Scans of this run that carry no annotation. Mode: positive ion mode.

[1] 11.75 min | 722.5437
M/Z & Abundance \\
679.4615 & 76 \\
621.4186 & 59 \\
525.3519 & 61 \\
505.3324 & 60 \\
496.3303 & 62 \\
467.3080 & 78 \\
447.2935 & 91 \\
438.7922 & 55 \\
438.2921 & 100 \\
409.2690 & 97 \\
389.2555 & 63 \\
380.2471 & 55 \\
175.1358 & 72 \\
117.0952 & 80 \\

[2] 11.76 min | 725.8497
M/Z & Abundance \\
679.4581 & 65 \\
621.4125 & 57 \\
563.3724 & 70 \\
525.3447 & 63 \\
505.3326 & 60 \\
496.3299 & 94 \\
467.3091 & 100 \\
447.2918 & 80 \\
438.2851 & 93 \\
409.2667 & 84 \\
389.2499 & 61 \\
380.2455 & 55 \\
175.1374 & 50 \\
117.0938 & 51 \\

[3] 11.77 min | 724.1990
M/Z & Abundance \\
679.4571 & 93 \\
621.4121 & 84 \\
563.3721 & 74 \\
505.3300 & 61 \\
496.8336 & 58 \\
496.3310 & 100 \\
467.3086 & 79 \\
447.2948 & 85 \\
438.2855 & 98 \\
409.2660 & 91 \\
389.2527 & 77 \\
233.1746 & 57 \\
175.1356 & 57 \\
117.0946 & 88 \\

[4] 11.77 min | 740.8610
M/Z & Abundance \\
737.4948 & 74 \\
723.4779 & 52 \\
665.4387 & 58 \\
518.3430 & 83 \\
505.3342 & 56 \\
496.3291 & 80 \\
489.3191 & 60 \\
467.3079 & 67 \\
460.2991 & 100 \\
447.2899 & 50 \\
438.2856 & 65 \\
431.2767 & 62 \\
409.2640 & 54 \\
117.0943 & 52 \\

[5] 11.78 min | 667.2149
M/Z & Abundance \\
612.4139 & 52 \\
562.3628 & 67 \\
554.3678 & 86 \\
525.3444 & 67 \\
518.8453 & 45 \\
467.8084 & 54 \\
467.3092 & 81 \\
447.2861 & 60 \\
417.2659 & 48 \\
409.2666 & 45 \\
389.2468 & 70 \\
226.9539 & 100 \\
157.1257 & 46 \\
117.0956 & 60 \\

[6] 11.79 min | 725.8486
M/Z & Abundance \\
679.4551 & 66 \\
621.4116 & 79 \\
563.3738 & 57 \\
525.3500 & 65 \\
505.3327 & 62 \\
496.3289 & 82 \\
467.8108 & 45 \\
467.3076 & 83 \\
447.2928 & 75 \\
438.2861 & 100 \\
409.2668 & 77 \\
389.2502 & 50 \\
380.2463 & 70 \\
117.0944 & 54 \\

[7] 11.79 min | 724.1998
M/Z & Abundance \\
679.4561 & 78 \\
621.4148 & 62 \\
563.3754 & 63 \\
525.3489 & 68 \\
505.3361 & 79 \\
496.8302 & 46 \\
496.3285 & 87 \\
467.3075 & 85 \\
447.2913 & 99 \\
438.2849 & 100 \\
409.2678 & 82 \\
389.2527 & 67 \\
175.1372 & 52 \\
117.0951 & 83 \\

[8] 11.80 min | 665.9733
M/Z & Abundance \\
583.3915 & 42 \\
554.3708 & 45 \\
525.3481 & 49 \\
504.3298 & 36 \\
496.3296 & 68 \\
489.3225 & 35 \\
467.3098 & 64 \\
446.2891 & 36 \\
438.2862 & 53 \\
380.2432 & 35 \\
226.9531 & 100 \\
175.1351 & 41 \\
158.9648 & 54 \\
117.0942 & 43 \\

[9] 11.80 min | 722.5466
M/Z & Abundance \\
679.4565 & 73 \\
621.4160 & 58 \\
554.3682 & 51 \\
525.3483 & 69 \\
505.3323 & 70 \\
496.3258 & 74 \\
467.8086 & 48 \\
467.3069 & 85 \\
447.2912 & 83 \\
438.2859 & 100 \\
409.2662 & 81 \\
389.2505 & 62 \\
175.1349 & 56 \\
117.0952 & 59 \\

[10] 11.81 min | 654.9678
M/Z & Abundance \\
519.3363 & 91 \\
496.3349 & 59 \\
482.3217 & 57 \\
467.3048 & 64 \\
447.2863 & 40 \\
438.7870 & 64 \\
438.2906 & 63 \\
409.2715 & 54 \\
395.2467 & 41 \\
389.2484 & 51 \\
226.9545 & 76 \\
216.9283 & 41 \\
158.9652 & 48 \\
117.0953 & 100 \\

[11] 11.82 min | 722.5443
M/Z & Abundance \\
679.4579 & 68 \\
621.4164 & 55 \\
563.3749 & 64 \\
525.3503 & 51 \\
505.3323 & 69 \\
496.3314 & 71 \\
467.3120 & 73 \\
447.2932 & 83 \\
438.2888 & 100 \\
409.2675 & 67 \\
389.2519 & 56 \\
380.2473 & 47 \\
175.1360 & 45 \\
117.0947 & 64 \\

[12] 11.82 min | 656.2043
M/Z & Abundance \\
563.3710 & 63 \\
555.3643 & 64 \\
548.3619 & 60 \\
533.3401 & 67 \\
511.8353 & 64 \\
511.3256 & 86 \\
496.3313 & 91 \\
482.3127 & 100 \\
467.3035 & 61 \\
438.7858 & 62 \\
438.2904 & 66 \\
431.7801 & 88 \\
409.2653 & 75 \\
216.9254 & 65 \\

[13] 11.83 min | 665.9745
M/Z & Abundance \\
612.4117 & 53 \\
583.3965 & 52 \\
554.3726 & 70 \\
525.3474 & 67 \\
496.3327 & 99 \\
467.8103 & 65 \\
467.3087 & 100 \\
460.2997 & 62 \\
438.2913 & 50 \\
409.2682 & 97 \\
380.2495 & 51 \\
226.9544 & 66 \\
158.9687 & 72 \\
117.0953 & 72 \\

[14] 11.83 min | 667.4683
M/Z & Abundance \\
665.9534 & 100 \\
576.3812 & 27 \\
554.8719 & 30 \\
554.3734 & 35 \\
525.3481 & 25 \\
505.3339 & 27 \\
496.3300 & 34 \\
467.8131 & 26 \\
467.3071 & 47 \\
447.2931 & 27 \\
438.2904 & 32 \\
409.2688 & 33 \\
226.9552 & 59 \\
157.1266 & 26 \\

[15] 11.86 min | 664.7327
M/Z & Abundance \\
621.4116 & 58 \\
525.3488 & 55 \\
496.3302 & 85 \\
467.3106 & 100 \\
447.2971 & 75 \\
438.7939 & 56 \\
438.2889 & 74 \\
409.2664 & 98 \\
389.2553 & 55 \\
380.2501 & 55 \\
351.2249 & 62 \\
226.9562 & 87 \\
175.1372 & 57 \\
117.0955 & 70 \\

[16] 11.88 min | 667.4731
M/Z & Abundance \\
665.9540 & 100 \\
641.4344 & 30 \\
621.4227 & 31 \\
612.4143 & 27 \\
591.8862 & 29 \\
554.8738 & 38 \\
554.3693 & 30 \\
525.3528 & 43 \\
505.3432 & 34 \\
496.3313 & 73 \\
467.3107 & 48 \\
438.2887 & 31 \\
409.2703 & 36 \\
226.9545 & 56 \\

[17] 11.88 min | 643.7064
M/Z & Abundance \\
641.9143 & 23 \\
641.4182 & 47 \\
640.9108 & 100 \\
640.4106 & 70 \\
617.4130 & 18 \\
482.3185 & 17 \\
467.3042 & 19 \\
460.3051 & 23 \\
447.2855 & 16 \\
446.2807 & 17 \\
438.7872 & 19 \\
417.2668 & 16 \\
409.2663 & 18 \\
186.1302 & 17 \\

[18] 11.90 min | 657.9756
M/Z & Abundance \\
656.4417 & 76 \\
656.1908 & 100 \\
655.9405 & 66 \\
621.4198 & 7 \\
554.8734 & 8 \\
554.3829 & 6 \\
525.3569 & 8 \\
496.3281 & 10 \\
467.3083 & 9 \\
438.2933 & 6 \\
424.2751 & 7 \\
409.2694 & 6 \\
226.9530 & 8 \\
117.0963 & 6 \\

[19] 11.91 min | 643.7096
M/Z & Abundance \\
641.4124 & 49 \\
640.9152 & 60 \\
640.4109 & 100 \\
569.8810 & 22 \\
547.3630 & 18 \\
460.2966 & 19 \\
447.2892 & 21 \\
438.2856 & 18 \\
431.7812 & 17 \\
409.7738 & 19 \\
381.2368 & 19 \\
175.1337 & 20 \\
158.9687 & 18 \\
133.0969 & 17 \\

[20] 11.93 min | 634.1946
M/Z & Abundance \\
631.4003 & 67 \\
583.3942 & 23 \\
569.3705 & 23 \\
554.3732 & 22 \\
519.3367 & 20 \\
482.8170 & 19 \\
467.8102 & 20 \\
460.3102 & 18 \\
453.2992 & 20 \\
433.2767 & 19 \\
373.2385 & 20 \\
226.9538 & 100 \\
158.9699 & 46 \\
87.0507 & 18 \\

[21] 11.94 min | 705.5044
M/Z & Abundance \\
703.9700 & 97 \\
703.7257 & 100 \\
703.4701 & 72 \\
703.2390 & 12 \\
702.9785 & 22 \\
702.7383 & 18 \\
702.4826 & 17 \\
692.9755 & 14 \\
505.3339 & 11 \\
481.3134 & 10 \\
226.9548 & 29 \\
175.1395 & 12 \\
158.9676 & 13 \\
87.0482 & 11 \\

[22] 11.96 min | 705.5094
M/Z & Abundance \\
703.9756 & 100 \\
703.7208 & 90 \\
703.4725 & 92 \\
703.2296 & 20 \\
702.9830 & 29 \\
702.7188 & 18 \\
692.7137 & 20 \\
533.3519 & 17 \\
496.8326 & 17 \\
489.3166 & 16 \\
438.2950 & 18 \\
417.2682 & 22 \\
226.9562 & 45 \\
117.0957 & 22 \\

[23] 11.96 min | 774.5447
M/Z & Abundance \\
737.4971 & 64 \\
726.1691 & 69 \\
725.8345 & 94 \\
725.4967 & 59 \\
679.4660 & 49 \\
525.3530 & 69 \\
482.3201 & 68 \\
467.3254 & 60 \\
453.2964 & 90 \\
424.2742 & 73 \\
409.2648 & 49 \\
226.9554 & 100 \\
117.0951 & 86 \\
99.0850 & 75 \\

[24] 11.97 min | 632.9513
M/Z & Abundance \\
631.4034 & 99 \\
563.3713 & 25 \\
548.3541 & 22 \\
467.3171 & 35 \\
461.2933 & 22 \\
447.3008 & 20 \\
419.2660 & 21 \\
409.2651 & 28 \\
373.2454 & 31 \\
371.2487 & 24 \\
226.9557 & 100 \\
158.9691 & 72 \\
117.0929 & 25 \\
115.0810 & 20 \\

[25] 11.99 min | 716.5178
M/Z & Abundance \\
714.9788 & 100 \\
714.7287 & 97 \\
714.4826 & 84 \\
714.2347 & 36 \\
713.9885 & 39 \\
713.7310 & 88 \\
713.4920 & 65 \\
496.3250 & 38 \\
467.3092 & 41 \\
438.2910 & 37 \\
409.2665 & 31 \\
389.2545 & 35 \\
226.9554 & 37 \\
117.0957 & 31 \\

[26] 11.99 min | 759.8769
M/Z & Abundance \\
756.9995 & 100 \\
756.4816 & 62 \\
737.4953 & 45 \\
525.8584 & 52 \\
518.3448 & 51 \\
496.3358 & 47 \\
467.3072 & 69 \\
460.3040 & 83 \\
438.2903 & 60 \\
431.2833 & 50 \\
373.2444 & 68 \\
226.9541 & 87 \\
175.1386 & 50 \\
117.0969 & 75 \\

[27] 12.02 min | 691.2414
M/Z & Abundance \\
689.4487 & 49 \\
670.4618 & 50 \\
627.9208 & 45 \\
598.3912 & 48 \\
525.8514 & 47 \\
496.3318 & 50 \\
439.2834 & 49 \\
409.2649 & 53 \\
395.2568 & 79 \\
226.9545 & 100 \\
216.9257 & 59 \\
175.1370 & 62 \\
117.0944 & 56 \\
87.0464 & 57 \\

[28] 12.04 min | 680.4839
M/Z & Abundance \\
678.4116 & 39 \\
678.2157 & 37 \\
677.7211 & 34 \\
677.4683 & 86 \\
677.4116 & 100 \\
677.2145 & 41 \\
676.9670 & 28 \\
666.4578 & 31 \\
533.3559 & 27 \\
461.2906 & 28 \\
417.2670 & 27 \\
233.1802 & 32 \\
216.9290 & 28 \\
99.0869 & 25 \\

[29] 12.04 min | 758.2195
M/Z & Abundance \\
754.7625 & 60 \\
723.5009 & 57 \\
679.4634 & 73 \\
665.4441 & 65 \\
518.3447 & 83 \\
496.3429 & 71 \\
491.3216 & 100 \\
489.3254 & 77 \\
447.2991 & 64 \\
433.2816 & 65 \\
226.9544 & 78 \\
175.1366 & 58 \\
157.1280 & 68 \\
117.0960 & 83 \\

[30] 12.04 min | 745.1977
M/Z & Abundance \\
743.0033 & 68 \\
737.4982 & 84 \\
725.8353 & 69 \\
725.4983 & 100 \\
679.4685 & 77 \\
554.3755 & 82 \\
525.3529 & 76 \\
505.3331 & 75 \\
496.3339 & 98 \\
467.3099 & 85 \\
447.2966 & 66 \\
438.2867 & 99 \\
409.2747 & 94 \\
380.2507 & 80 \\

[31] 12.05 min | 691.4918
M/Z & Abundance \\
689.4576 & 97 \\
670.9507 & 80 \\
612.4148 & 49 \\
518.3383 & 63 \\
507.3284 & 43 \\
482.3175 & 59 \\
475.3102 & 43 \\
469.8008 & 46 \\
467.3059 & 47 \\
388.2474 & 48 \\
233.1791 & 50 \\
226.9528 & 100 \\
216.9277 & 79 \\
117.0955 & 93 \\

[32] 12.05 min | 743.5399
M/Z & Abundance \\
740.5075 & 82 \\
740.2518 & 61 \\
740.1813 & 55 \\
737.5082 & 100 \\
679.4593 & 64 \\
525.3553 & 58 \\
467.3119 & 83 \\
447.2969 & 72 \\
438.2892 & 68 \\
409.2677 & 66 \\
380.2542 & 79 \\
175.1360 & 79 \\
157.1284 & 75 \\
117.0972 & 71 \\

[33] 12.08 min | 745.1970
M/Z & Abundance \\
743.5057 & 49 \\
737.5016 & 93 \\
679.4630 & 81 \\
621.4163 & 60 \\
525.3480 & 47 \\
496.3286 & 74 \\
467.8135 & 47 \\
467.3083 & 100 \\
447.2923 & 65 \\
438.2834 & 100 \\
409.7691 & 49 \\
409.2676 & 63 \\
389.2532 & 64 \\
380.2462 & 52 \\

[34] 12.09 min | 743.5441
M/Z & Abundance \\
737.4999 & 68 \\
679.4602 & 65 \\
621.4182 & 51 \\
563.3758 & 57 \\
525.3521 & 50 \\
505.3333 & 58 \\
496.3276 & 74 \\
467.3106 & 89 \\
447.2946 & 76 \\
438.2870 & 100 \\
409.7696 & 55 \\
389.2483 & 50 \\
186.1256 & 45 \\
117.0950 & 71 \\

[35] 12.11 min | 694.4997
M/Z & Abundance \\
692.9626 & 96 \\
692.7125 & 100 \\
692.4612 & 79 \\
681.7068 & 16 \\
583.3961 & 18 \\
555.3696 & 13 \\
554.3678 & 12 \\
438.2902 & 19 \\
411.2659 & 13 \\
389.2504 & 13 \\
380.2451 & 13 \\
226.9533 & 34 \\
175.1367 & 14 \\
117.0937 & 13 \\

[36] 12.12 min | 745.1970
M/Z & Abundance \\
737.5002 & 54 \\
679.4581 & 57 \\
621.4195 & 50 \\
563.3788 & 58 \\
554.3736 & 52 \\
525.3524 & 54 \\
505.3329 & 56 \\
496.3274 & 71 \\
467.8090 & 55 \\
467.3101 & 100 \\
447.2944 & 74 \\
438.2887 & 78 \\
409.2685 & 86 \\
389.2543 & 64 \\

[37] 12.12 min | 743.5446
M/Z & Abundance \\
737.5024 & 89 \\
679.4598 & 81 \\
563.3795 & 71 \\
554.3774 & 77 \\
525.3504 & 80 \\
505.3351 & 72 \\
496.3269 & 80 \\
447.2905 & 83 \\
438.2881 & 100 \\
409.2705 & 79 \\
389.2502 & 90 \\
351.2256 & 70 \\
175.1369 & 71 \\
117.0952 & 77 \\

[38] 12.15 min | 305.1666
M/Z & Abundance \\
303.1448 & 99 \\
213.2439 & 26 \\
212.2418 & 100 \\
91.0587 & 61 \\

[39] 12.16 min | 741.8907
M/Z & Abundance \\
737.5016 & 51 \\
621.4193 & 55 \\
563.3765 & 40 \\
554.3720 & 46 \\
505.3331 & 47 \\
496.8310 & 41 \\
496.3308 & 57 \\
467.3113 & 100 \\
438.2885 & 58 \\
409.2651 & 66 \\
380.2469 & 49 \\
313.2020 & 44 \\
175.1373 & 51 \\
117.0952 & 62 \\

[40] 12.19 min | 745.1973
M/Z & Abundance \\
737.5014 & 77 \\
679.4576 & 59 \\
621.4220 & 56 \\
583.3967 & 74 \\
525.3540 & 78 \\
505.3341 & 68 \\
496.3337 & 71 \\
467.3105 & 100 \\
447.2942 & 79 \\
438.2903 & 78 \\
409.2708 & 58 \\
380.2513 & 72 \\
175.1388 & 54 \\
117.0960 & 78 \\

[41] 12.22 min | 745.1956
M/Z & Abundance \\
737.5029 & 51 \\
679.4578 & 59 \\
505.3383 & 42 \\
467.3142 & 47 \\
447.2929 & 49 \\
438.7924 & 42 \\
438.2890 & 51 \\
409.2676 & 38 \\
389.2522 & 41 \\
380.2496 & 36 \\
336.9292 & 42 \\
200.9551 & 100 \\
175.1368 & 33 \\
99.0860 & 38 \\

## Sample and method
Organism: Mus musculus
MS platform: impact
Preparation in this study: Frozen fecal pellets extracted with 50% methanol; reverse-phase C18 LC-MS on a Bruker maXis Impact QTOF, ESI positive mode.
Material: feces
Latitude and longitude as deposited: 32.84 N, 117.26 W
Extract: 50% methanol
Treatment: Trypanosoma cruzi infection (CL+Luc)
Method: LC-MS C18 positive ESI, maXis Impact
Infection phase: post
Health: Chagas disease (infected)
Time: day 3 post-infection
Accession: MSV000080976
